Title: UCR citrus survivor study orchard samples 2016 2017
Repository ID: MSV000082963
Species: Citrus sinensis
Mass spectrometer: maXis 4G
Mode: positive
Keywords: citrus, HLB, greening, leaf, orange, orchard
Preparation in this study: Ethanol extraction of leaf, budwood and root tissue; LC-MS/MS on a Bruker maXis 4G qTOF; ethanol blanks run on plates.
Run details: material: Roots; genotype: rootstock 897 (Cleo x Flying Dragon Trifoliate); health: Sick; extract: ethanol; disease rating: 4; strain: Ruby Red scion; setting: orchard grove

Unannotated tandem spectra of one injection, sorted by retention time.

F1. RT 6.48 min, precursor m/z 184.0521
179.0477 322
177.9788 110
170.0413 999
162.0085 140
161.9684 92
161.0373 679
159.9693 125
156.9479 82
155.9783 89
153.9828 102
152.0318 215
142.9825 89
134.1786 123
124.9779 140

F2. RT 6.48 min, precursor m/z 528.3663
528.3675 999
526.1398 72
451.3166 79
415.1354 132
302.1379 298
288.0847 143
273.0654 63
245.0769 63
242.1184 71
231.1761 63
213.0120 74
203.0756 69
195.0398 74
159.1139 113

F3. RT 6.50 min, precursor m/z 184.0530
179.0429 387
178.0543 90
172.1309 93
171.0398 93
170.0421 999
164.0410 87
161.0993 97
161.0378 454
149.9742 100
142.9555 106
117.9796 93
115.9843 129
105.0701 81
97.9729 110

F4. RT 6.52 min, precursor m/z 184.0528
184.0525 151
182.0473 337
179.0447 252
178.0551 189
174.9741 151
173.0477 268
172.0425 104
170.0416 699
165.0720 154
161.9813 104
161.0357 999
152.0362 318
143.0302 202
129.0179 107

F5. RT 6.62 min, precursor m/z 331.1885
331.1875 999
322.1193 27
319.0881 28
316.0669 36
310.1209 24
247.1008 50
246.0704 31
245.1207 37
229.0880 33
189.1657 24
150.0678 24
149.0658 44
136.9316 29
135.1169 24

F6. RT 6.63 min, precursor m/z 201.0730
201.0720 440
198.8548 68
194.9926 68
192.0791 105
187.0638 864
180.7812 68
178.0561 999
177.0447 120
176.9682 128
173.0993 57
169.0527 150
169.0198 57
150.0528 56
141.0217 56

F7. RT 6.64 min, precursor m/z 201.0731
201.0722 386
192.0763 72
191.0510 59
190.0645 138
187.0636 575
178.0573 999
176.9697 76
173.0960 74
170.0551 66
169.0543 79
159.1145 51
158.0696 51
131.0516 71
98.1064 67

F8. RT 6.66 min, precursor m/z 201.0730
201.0701 271
192.1557 51
192.0704 180
192.0032 56
190.0645 72
187.0609 514
178.0552 999
177.9948 59
169.0506 233
168.1780 64
159.0406 91
142.0444 69
140.0360 67
133.0268 93

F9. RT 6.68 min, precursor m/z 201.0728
201.0757 334
192.0736 364
192.0397 119
192.0122 215
190.0611 178
187.0610 854
186.0933 163
184.0880 145
178.0558 999
176.9791 330
169.0548 197
169.0093 141
158.9676 134
142.0195 115

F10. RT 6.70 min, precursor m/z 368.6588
366.1564 339
357.6536 232
357.1529 999
349.2447 179
346.1404 144
273.0819 153
266.1426 111
255.0739 165
243.1929 116
220.1187 114
216.0340 213
195.0512 241
160.0259 148
95.0120 116

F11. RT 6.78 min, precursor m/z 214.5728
212.0690 999
203.0656 753
196.0516 90
194.0605 217
193.0581 151
185.0539 75
182.0398 77
179.0437 81
170.0390 283
163.0122 79
161.0587 97
131.0473 79
125.9846 130
84.9574 140

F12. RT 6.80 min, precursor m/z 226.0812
224.0786 131
215.0765 94
214.0583 88
212.0716 107
203.0673 148
201.0570 94
199.0407 159
187.0758 96
187.0386 446
175.0379 999
159.0356 126
155.0844 84
147.0424 223
131.0460 184

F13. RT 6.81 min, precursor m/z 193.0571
193.0566 366
188.1131 154
184.0508 120
179.9506 123
179.0452 393
170.0428 999
168.9430 113
161.0379 650
160.0231 127
152.0298 380
141.0396 140
133.0361 168
133.0202 120
107.0459 137

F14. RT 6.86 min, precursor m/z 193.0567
184.0657 144
180.7905 105
179.0455 321
171.0783 170
171.0107 97
170.9562 97
170.0417 999
170.0070 151
164.0948 94
161.0381 292
160.0227 159
157.0656 72
150.0226 87
125.9669 79

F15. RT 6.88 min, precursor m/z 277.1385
277.1395 999
275.0762 232
274.0777 73
266.0722 227
264.0735 186
252.9560 115
234.9450 181
205.1200 67
200.0617 66
192.1416 69
183.0841 94
156.0367 280
149.0107 94
81.0692 113

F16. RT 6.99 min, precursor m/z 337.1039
337.1024 999
335.1253 129
310.0709 216
294.0638 69
283.0511 69
270.0885 92
237.0246 78
233.0796 71
201.0552 69
190.0393 78
187.1466 74
159.0431 94
151.0671 74
140.8328 71

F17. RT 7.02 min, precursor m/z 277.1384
277.1360 999
275.0764 364
266.0781 233
264.0734 154
257.0691 157
234.9540 114
220.1324 125
213.9213 108
213.0807 105
196.1100 134
173.0366 117
167.0295 154
156.0342 196
149.0122 165

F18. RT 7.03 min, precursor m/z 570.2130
570.2130 999
554.2173 39
552.2040 21
495.1897 21
465.1450 27
339.1043 65
338.1021 357
313.2737 45
311.1109 51
310.1080 261
308.0959 21
288.0867 28
267.0535 30
257.0750 36

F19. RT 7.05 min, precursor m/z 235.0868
235.0831 762
227.0657 177
226.0815 344
218.1560 158
212.0664 186
203.0661 832
184.0387 790
175.0348 999
168.0550 251
166.0307 302
154.0766 214
147.0432 270
138.0145 163
105.0685 167

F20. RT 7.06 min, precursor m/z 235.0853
235.0875 533
226.0783 212
221.0753 157
217.9299 165
212.0741 275
211.0692 135
203.2543 165
203.0662 999
184.0397 444
175.1951 144
175.0345 775
166.0282 169
139.0234 148
138.0320 123

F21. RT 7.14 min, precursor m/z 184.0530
182.0438 131
179.0465 611
177.9785 197
171.0791 169
170.0440 999
170.0180 147
169.0258 175
161.0367 568
159.9511 126
152.0313 306
138.9598 186
127.9670 142
97.9688 131
84.9587 158

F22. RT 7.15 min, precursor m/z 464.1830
464.1811 999
462.2572 34
351.0696 31
349.3787 33
266.0864 175
265.1353 38
265.0838 709
240.1007 36
229.0823 56
222.0869 112
159.1216 30
107.0533 32

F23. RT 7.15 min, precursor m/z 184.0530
182.0467 260
179.0464 436
178.0475 147
173.0452 251
170.0407 999
167.0545 128
161.0370 923
159.9706 166
157.0327 137
155.0893 133
154.0246 118
152.0302 118
141.9584 199
125.9860 137

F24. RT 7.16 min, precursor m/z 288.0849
288.0869 999
276.3436 73
275.0778 868
273.0618 482
267.0762 107
266.0721 394
257.0650 305
229.0893 269
211.0789 79
200.0437 83
175.0424 155
128.0633 87
95.0863 101
90.9338 77

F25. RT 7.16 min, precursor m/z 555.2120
555.2146 600
553.3463 411
553.2327 96
537.2177 93
493.3313 100
481.1805 86
275.0704 144
274.0671 319
273.0574 253
272.0556 999
266.1513 184
265.1501 91
244.0607 390
231.0510 91

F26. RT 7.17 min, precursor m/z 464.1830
464.1840 999
402.8935 31
348.0607 38
288.0925 64
283.0538 39
266.0967 36
265.0829 779
255.0531 43
230.0874 41
222.0903 197
176.0722 39

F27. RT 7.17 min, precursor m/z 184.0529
182.0518 379
180.0476 179
179.0459 346
177.9826 129
172.9682 133
170.0412 882
161.0389 999
159.9673 196
155.9913 162
146.1412 133
133.9834 117
133.0347 133
122.0009 137
97.9688 125

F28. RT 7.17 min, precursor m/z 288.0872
288.0881 999
278.0806 122
276.0825 110
275.0775 295
274.1416 112
273.0612 230
266.0704 283
257.0637 252
245.0734 75
229.0846 287
210.1017 85
175.0407 189
152.0354 87
130.0723 77

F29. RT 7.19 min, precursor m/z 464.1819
464.1820 855
406.8560 130
325.2717 159
317.1437 216
282.0555 126
266.0872 278
265.0814 999
264.0703 137
233.1098 123
229.0838 249
222.0905 141
214.0647 123
190.0068 123
181.0916 144

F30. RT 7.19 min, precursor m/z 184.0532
173.0402 579
170.0397 883
168.0571 284
161.0359 957
159.9671 999
155.0866 579
152.0284 358
137.9655 294
131.0530 273
124.9730 305
117.9770 273
115.9850 315
103.9722 294
97.9675 263

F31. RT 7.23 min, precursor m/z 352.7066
349.0453 542
324.0807 542
323.1910 856
323.1624 828
314.6896 671
314.1816 728
313.0868 542
281.1628 757
260.1349 542
235.0853 585
219.0528 671
217.0982 542
177.0411 999
147.1123 671

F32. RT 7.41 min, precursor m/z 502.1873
502.1862 999
500.2110 106
499.2122 357
457.1648 185
381.2830 176
335.1875 76
317.1799 64
287.0735 155
286.0706 537
259.0796 163
258.0744 488
218.9932 148
189.0928 61
182.9747 67

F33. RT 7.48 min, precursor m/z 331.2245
331.2198 524
329.1775 220
329.1411 289
301.1027 299
263.1495 215
247.0864 260
243.1716 999
241.0871 323
218.0737 240
217.0514 328
181.0990 240
177.0414 304
149.0562 333
81.0302 382

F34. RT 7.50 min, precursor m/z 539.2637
539.2639 999
537.3351 246
521.2123 254
437.1945 519
419.1848 347
377.1459 297
359.1319 268
351.1534 265
331.1403 270
272.0562 673
253.0821 268
244.0585 379
209.0963 299
171.0817 400

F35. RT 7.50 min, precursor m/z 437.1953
437.1972 999
419.1925 357
391.1881 312
377.1359 330
341.1795 230
331.1411 375
307.1714 307
253.0873 235
233.0865 339
211.1113 221
209.0949 461
166.0517 330
157.1042 221
121.0298 710

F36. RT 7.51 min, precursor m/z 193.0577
191.1190 142
185.0612 147
184.0542 181
179.0445 206
173.0426 127
170.9648 122
170.0418 999
161.0356 612
155.0852 122
152.0305 460
138.0323 157
135.0430 186
135.0175 147
128.0613 122

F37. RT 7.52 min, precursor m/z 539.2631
539.2596 999
537.3420 461
437.2008 382
419.1903 453
375.1914 367
352.1625 437
313.1440 468
313.1267 398
313.0367 367
275.1449 414
272.0627 734
228.1082 359
209.1210 398
143.0884 445

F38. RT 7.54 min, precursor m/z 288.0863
288.0852 999
285.0469 139
276.0746 98
275.0723 470
274.0497 109
273.0654 759
266.2953 89
266.0683 751
229.0897 154
199.1197 98
193.0620 92
168.0587 89
145.0283 89
120.0749 92

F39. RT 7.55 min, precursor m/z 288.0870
288.0869 999
275.0731 467
273.0619 319
267.0758 128
266.0713 330
248.0541 96
230.0488 80
229.0861 243
220.1482 87
188.0417 85
179.0469 91
175.0392 100
155.0834 82
129.0766 87

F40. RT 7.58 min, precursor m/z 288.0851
288.0843 999
284.0867 129
279.0788 84
275.0791 307
273.0651 540
272.0893 93
271.0126 84
266.0682 408
245.0690 144
245.0423 118
229.1289 101
202.0563 82
174.0579 93
151.0419 98

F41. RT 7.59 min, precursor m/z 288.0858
288.0856 999
275.0728 377
275.0456 157
273.0619 512
266.2843 116
266.0692 763
257.0645 141
257.0409 145
245.0679 210
243.1051 132
230.0975 104
229.0871 421
216.0666 195
95.0858 145

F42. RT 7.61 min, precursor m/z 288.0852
288.0862 999
282.2092 67
278.0803 93
275.0785 646
273.0666 248
266.0705 214
261.1411 63
229.0839 190
228.0434 57
213.8880 71
211.0776 79
191.0008 57
172.0975 65
158.9627 57

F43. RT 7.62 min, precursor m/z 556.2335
556.2310 999
539.2672 70
500.1687 64
340.1187 157
312.1201 221
286.0661 44
285.0647 50
284.0529 145
272.0551 52
257.0612 56
256.0594 223
195.1143 72
183.0810 55
172.0850 43

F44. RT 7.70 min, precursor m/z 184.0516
181.1236 106
179.0455 229
173.0469 111
171.0447 119
170.8827 172
170.0417 999
169.0543 106
161.0387 156
160.0401 143
159.9663 614
152.0296 127
141.9587 266
140.0361 123
84.9553 180

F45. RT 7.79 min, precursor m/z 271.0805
271.0785 999
262.0734 717
255.0671 52
253.2444 59
229.0912 59
225.0849 63
212.0823 54
211.0798 89
210.0682 54
209.0594 63
189.0597 100
168.0410 50
167.0862 87
140.0379 50

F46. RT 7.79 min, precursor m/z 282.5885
280.0854 302
272.0821 43
271.0812 999
262.0762 328
225.0925 44
182.0751 42

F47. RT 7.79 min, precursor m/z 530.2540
530.2498 101
528.2178 54
486.1977 266
485.1942 764
377.1050 106
284.1382 73
283.1327 274
255.1000 56
229.0858 109
203.0699 244
190.0575 103
189.0540 999
159.0443 57
131.0471 94

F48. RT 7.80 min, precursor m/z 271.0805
271.0827 999
263.0627 97
262.0759 368
254.0076 85
252.0533 103
243.0141 85
222.2184 78
204.9329 78
187.0023 100
185.0588 178
182.0687 112
163.0286 100
153.0710 81
97.1003 100

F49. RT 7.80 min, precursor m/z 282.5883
280.0864 251
272.0853 55
271.0811 999
262.0749 262

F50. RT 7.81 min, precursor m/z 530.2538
530.2527 63
528.2134 136
486.1997 300
485.1962 999
377.1050 67
363.0818 81
284.1381 70
283.1312 158
255.1001 99
229.0851 72
203.0698 283
190.0574 60
189.0551 730
131.0476 81

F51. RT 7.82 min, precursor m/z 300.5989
289.0910 999
280.0823 655
275.0190 73
271.0810 574
262.2475 98
262.0770 330
262.0477 71
231.1017 70
229.0868 67
226.0804 109
225.0960 149
182.0719 126
177.0506 186
168.0433 118

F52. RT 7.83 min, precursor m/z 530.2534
528.2182 215
528.1659 432
487.1988 72
486.1983 301
485.1983 999
286.0732 243
283.1314 202
258.0757 110
255.1018 91
215.0679 111
204.0745 78
203.0687 283
189.0533 793
131.0486 93

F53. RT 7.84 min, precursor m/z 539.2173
539.2189 712
522.2117 54
521.2093 230
495.3464 58
296.1629 45
274.0689 78
273.0596 235
272.0555 999
250.1583 208
248.1415 65
245.0624 84
244.0605 451
234.1273 72
201.0407 60

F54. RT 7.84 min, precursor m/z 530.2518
528.2200 175
528.1643 999
485.1960 781
287.0794 357
286.0697 526
283.1335 174
258.0781 335
255.1007 168
243.1061 124
241.0759 123
229.0829 135
203.0711 148
189.0533 917
131.0478 130

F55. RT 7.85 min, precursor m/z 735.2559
509.1771 44
508.1790 309
507.1786 999
504.1717 58
265.0831 230

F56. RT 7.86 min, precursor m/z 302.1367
302.1375 999
289.0899 370
282.0852 229
281.0804 180
280.1928 118
271.0772 138
270.1632 111
229.0866 190
201.1643 888
173.1305 193
159.1189 291
146.8406 121
145.0997 367
107.0839 115

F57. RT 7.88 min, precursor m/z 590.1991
590.2023 999
576.1647 92
548.1635 32
530.1849 35
340.1123 45
339.1007 61
338.1021 314
324.0844 27
322.1059 24
311.1103 45
310.1061 275
308.0488 35
280.0589 38
267.0504 23

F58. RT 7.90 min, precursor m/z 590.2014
590.2016 999
588.2236 31
587.4036 28
576.1663 166
548.1750 27
530.1760 56
451.3236 34
339.1043 62
338.1028 406
311.1088 32
310.1060 265
268.0652 35
242.0463 31
229.0827 31

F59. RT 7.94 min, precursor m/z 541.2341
541.2309 438
539.2201 216
524.2264 46
523.2175 116
521.2130 72
274.0716 107
273.0583 88
272.0551 999
253.1807 72
252.1746 175
250.1550 84
245.0633 53
244.0599 295
196.1128 57

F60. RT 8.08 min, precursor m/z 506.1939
506.1932 999
490.2313 20
379.2140 70
361.2079 22
282.1111 53
266.1548 95
266.0871 110
265.0836 460
264.0995 136
238.1571 49
235.0871 26
203.1797 19
195.0532 27
163.1496 35

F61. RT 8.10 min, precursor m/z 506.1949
506.1967 999
485.2197 39
299.1525 39
268.0954 51
266.1541 201
266.0858 52
265.0854 453
238.1612 102
233.1227 51
231.1041 63
222.1272 57
208.1142 50
192.0773 44
189.0585 59

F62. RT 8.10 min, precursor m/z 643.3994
349.1420 283
346.2437 178
345.2405 999
344.2216 44
322.1511 145
321.1473 664
299.1649 70
243.1723 241
231.1020 55
175.0390 52
125.0585 88
81.0308 78

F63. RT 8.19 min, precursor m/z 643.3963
643.4004 65
640.2182 63
350.1445 61
349.1400 120
346.2422 198
345.2398 999
322.1490 126
321.1459 486
253.0779 104
243.1719 225
229.0885 65
203.1770 75
125.0573 133
81.0263 62

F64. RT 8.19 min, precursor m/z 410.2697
410.2706 999
330.0687 79
274.0851 100
248.1293 181
214.0865 81
181.0714 88
180.0654 905
177.0425 81
164.0710 161
163.0631 88
161.1301 298
121.0295 108
107.0489 202
105.0683 156

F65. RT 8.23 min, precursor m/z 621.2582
621.2581 999
603.2524 53
420.1411 202
340.1188 333
339.1028 74
338.1031 358
324.0856 122
321.1471 109
310.1095 147
310.0745 95
284.0516 64
282.1496 54
252.1360 107
196.1136 58

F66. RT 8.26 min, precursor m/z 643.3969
349.1353 66
346.2445 162
345.2391 999
324.1239 44
321.1470 83
244.1767 52
243.1706 197
125.0581 68
81.0301 58

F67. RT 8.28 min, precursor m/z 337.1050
337.1046 999
316.0446 88
315.0913 101
310.0745 175
308.1017 93
306.1901 128
282.0882 96
262.1130 88
234.1386 85
203.1762 98
171.1446 88
147.0747 93
121.0376 101
107.0859 88

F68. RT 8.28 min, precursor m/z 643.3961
349.1419 216
346.2441 175
345.2404 999
324.1186 55
322.1495 67
321.1469 209
244.1726 100
243.1727 330
137.1311 61
125.0532 136
81.0312 81

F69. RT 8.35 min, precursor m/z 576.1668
576.1649 999
549.1765 53
548.1749 122
547.1334 41
546.1144 79
531.1326 34
530.1273 81
518.1250 53
515.1022 55
477.0783 41
367.1525 39
349.1404 112
346.2440 43
345.2408 85

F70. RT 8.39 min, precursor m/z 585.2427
583.2492 309
465.1866 217
464.1827 872
354.0940 262
342.1439 168
274.0710 173
272.0555 297
256.0626 156
244.0588 150
222.0902 168
221.1125 257
220.1109 999
189.0570 268
105.0328 269

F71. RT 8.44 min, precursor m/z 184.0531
182.0506 127
179.0452 660
170.0421 700
169.0197 119
166.9091 171
161.9687 215
161.1334 115
161.0377 999
159.9669 183
158.0557 179
152.0313 422
142.9893 139
141.9594 203
133.0267 119

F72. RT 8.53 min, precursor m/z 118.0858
118.0855 999
116.5223 79

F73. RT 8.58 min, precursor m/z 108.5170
105.0127 150
96.0104 786
87.0037 999
77.9985 107

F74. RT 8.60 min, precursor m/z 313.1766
313.1752 999
311.1264 82
310.9123 82
308.7115 118
297.7066 104
297.1927 116
288.1981 72
272.9163 68
188.0693 80
173.0489 116
165.0782 128
135.0806 65
121.0230 104
95.0870 75

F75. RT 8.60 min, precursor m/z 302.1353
302.1331 999
297.0975 243
259.0894 69
258.1303 72
252.1160 66
248.1256 94
222.9529 110
196.1102 83
195.0566 132
190.0876 132
177.1053 83
159.1187 66
147.1119 75
119.0900 94

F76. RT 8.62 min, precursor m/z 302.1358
302.1360 999
300.2902 254
279.1107 111
246.9066 107
240.8681 135
233.1139 242
232.0981 103
214.9242 111
201.1640 190
195.0558 103
177.0461 246
175.0437 127
173.1316 234
141.0241 115

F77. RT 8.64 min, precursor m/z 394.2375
394.2354 999
348.2235 54
306.0885 68
232.0965 630
216.0989 76
187.0753 313
166.0508 109
161.1346 68
161.0992 107
150.0540 85
122.0577 73
121.0270 187
121.0100 77
81.0726 70

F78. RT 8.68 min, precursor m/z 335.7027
333.0742 355
317.2523 588
315.1775 999
314.9070 344
314.1823 433
306.1763 855
282.9476 344
276.0791 344
239.0584 366
222.1012 400
207.1002 366
178.0487 455
147.1148 566
133.0667 377

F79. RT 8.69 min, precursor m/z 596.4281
596.4283 999
538.3959 98
537.3931 294
493.3231 62
418.3086 32
337.2498 34
222.0903 34
215.1429 61
201.1592 46
197.1325 39
187.1477 31
171.1193 32
159.1145 45
83.0475 77

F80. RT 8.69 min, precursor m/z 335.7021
315.1884 808
314.1721 441
314.1451 529
312.9877 426
306.1796 676
264.1620 426
259.0724 470
256.0537 411
237.0822 441
233.2115 632
233.0625 485
195.0510 999
192.0799 411
95.0830 455

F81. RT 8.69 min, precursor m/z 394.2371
394.2389 999
307.1850 50
306.6927 56
306.1824 72
270.1574 50
233.0990 160
232.0970 741
216.1015 57
195.0527 56
187.0754 143
163.1470 54
161.0959 117
138.0533 81
121.0297 126

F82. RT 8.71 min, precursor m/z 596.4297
596.4276 999
538.3954 60
537.3934 137
493.3348 48
476.1933 38
337.2540 32
335.2769 25
319.2495 25
215.1418 28
213.1589 22
203.1754 25
199.1500 24
135.1155 26
83.0480 48

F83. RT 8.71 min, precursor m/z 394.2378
394.2393 979
375.2410 72
285.1503 72
234.1044 81
232.0965 999
187.0735 223
177.0466 81
166.0457 91
162.0997 79
138.0557 81
134.9455 65
133.0478 65
121.0272 209
93.0570 68

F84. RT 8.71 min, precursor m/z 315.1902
313.2689 157
313.2484 150
313.1454 999
306.1876 261
305.1842 142
258.0740 140
257.0809 413
195.0541 208
177.0457 155
161.1331 142
159.0327 271
149.1375 127
149.0601 223
123.1180 145

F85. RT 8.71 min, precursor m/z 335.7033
325.6801 450
315.6985 466
306.1848 849
294.6751 433
281.1409 450
219.1013 599
213.7552 599
197.0513 433
153.1306 416
123.1161 483
119.0843 483
107.0857 966
97.1019 999
95.0863 549

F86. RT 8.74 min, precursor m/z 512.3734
512.3730 999
454.3343 55
453.3296 109
436.3260 59
435.3203 27
411.1974 25
337.2510 31
245.1924 32
243.1711 25
225.0809 25
201.1602 25
161.1336 31
100.0748 28
83.0493 82

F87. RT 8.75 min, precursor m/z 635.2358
635.2395 450
596.4025 145
595.3951 602
493.3233 45
341.1231 277
340.1196 999
339.1036 56
324.0873 48
311.0731 54
310.0675 104
308.0800 67
296.1291 103
210.0880 67
167.0718 75

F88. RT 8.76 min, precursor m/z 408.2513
408.2560 837
312.9785 80
247.1113 186
246.1108 999
230.1214 67
200.9958 65
199.0784 69
187.0712 223
186.1034 89
180.0629 199
174.0974 106
121.0270 384
106.0210 69
98.9567 102

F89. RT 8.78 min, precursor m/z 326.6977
315.1898 438
306.1821 999
279.1129 240
273.1590 169
271.0989 218
270.1563 126
264.1581 150
261.1030 274
239.0683 206
195.0524 627
177.0424 303
159.0308 210
147.1168 130
141.0208 118

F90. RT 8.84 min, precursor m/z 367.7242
317.6918 157
315.6916 313
315.1891 999
306.6810 290
306.1862 964
297.1856 157
273.1609 477
264.1539 394
261.0942 197
255.1483 178
237.1303 259
228.1277 155
195.0529 616
177.0452 387

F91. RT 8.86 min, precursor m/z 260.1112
258.1143 715
248.9362 321
237.0965 611
230.0518 298
229.0513 999
227.0753 455
217.0852 358
217.0498 373
216.0768 418
213.0552 365
205.0498 842
201.0501 313
189.0589 328
159.0498 388
